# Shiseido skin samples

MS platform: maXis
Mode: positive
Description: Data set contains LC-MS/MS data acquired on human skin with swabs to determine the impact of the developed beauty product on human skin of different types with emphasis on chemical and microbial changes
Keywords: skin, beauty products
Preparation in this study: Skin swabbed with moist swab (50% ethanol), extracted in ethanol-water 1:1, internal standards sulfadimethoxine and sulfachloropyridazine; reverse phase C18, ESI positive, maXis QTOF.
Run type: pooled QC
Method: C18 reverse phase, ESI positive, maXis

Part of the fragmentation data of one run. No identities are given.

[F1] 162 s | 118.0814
> 86.9341 999

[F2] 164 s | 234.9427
> 150.0427 999
> 207.1610 834
> 101.0646 752
> 209.0687 721
> 216.9399 124

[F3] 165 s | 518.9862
> 507.4948 999
> 482.9494 639
> 500.9641 589
> 359.9898 417
> 360.9773 367
> 229.9178 363
> 508.0052 346
> 507.4627 323
> 234.0742 293
> 250.0020 293

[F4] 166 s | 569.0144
> 285.0202 999
> 287.0164 229
> 156.0112 217
> 286.0236 110
> 108.0438 48

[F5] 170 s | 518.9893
> 507.5010 999
> 508.0019 556
> 302.9541 269
> 510.1568 269
> 414.1595 231
> 458.8141 226
> 366.8727 217
> 404.3460 215
> 447.3398 205
> 376.8105 196

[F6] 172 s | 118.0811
> 100.0230 999
> 75.0530 214
> 87.9412 214

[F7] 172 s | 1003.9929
> 943.9906 999
> 944.9961 274
> 713.9804 162
> 944.0995 140
> 86.9064 125
> 772.4897 103
> 863.6221 92
> 709.4866 91
> 354.3313 87
> 760.9919 86

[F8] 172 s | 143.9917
> 84.9584 999
> 113.0354 619
> 121.0388 586
> 83.0217 485
> 113.9600 399
> 125.9814 370
> 120.0186 230
> 102.9655 139

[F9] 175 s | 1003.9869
> 943.9998 999
> 944.9766 182
> 767.0746 122
> 837.2782 110
> 870.1847 94
> 670.7711 89
> 845.2503 89
> 869.0677 82
> 960.5981 75
> 680.7032 74

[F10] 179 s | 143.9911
> 138.9967 999
> 108.9934 929
> 124.9515 710
> 115.9689 701
> 84.9672 640
> 133.9770 386
> 140.8896 96

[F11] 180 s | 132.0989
> 132.1015 999
> 87.0032 235
> 100.0138 181
> 86.0939 167
> 113.9632 108

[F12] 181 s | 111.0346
> 79.0153 999
> 88.0208 718
> 99.0124 653
> 96.0073 594
> 97.0291 383
> 108.0159 306
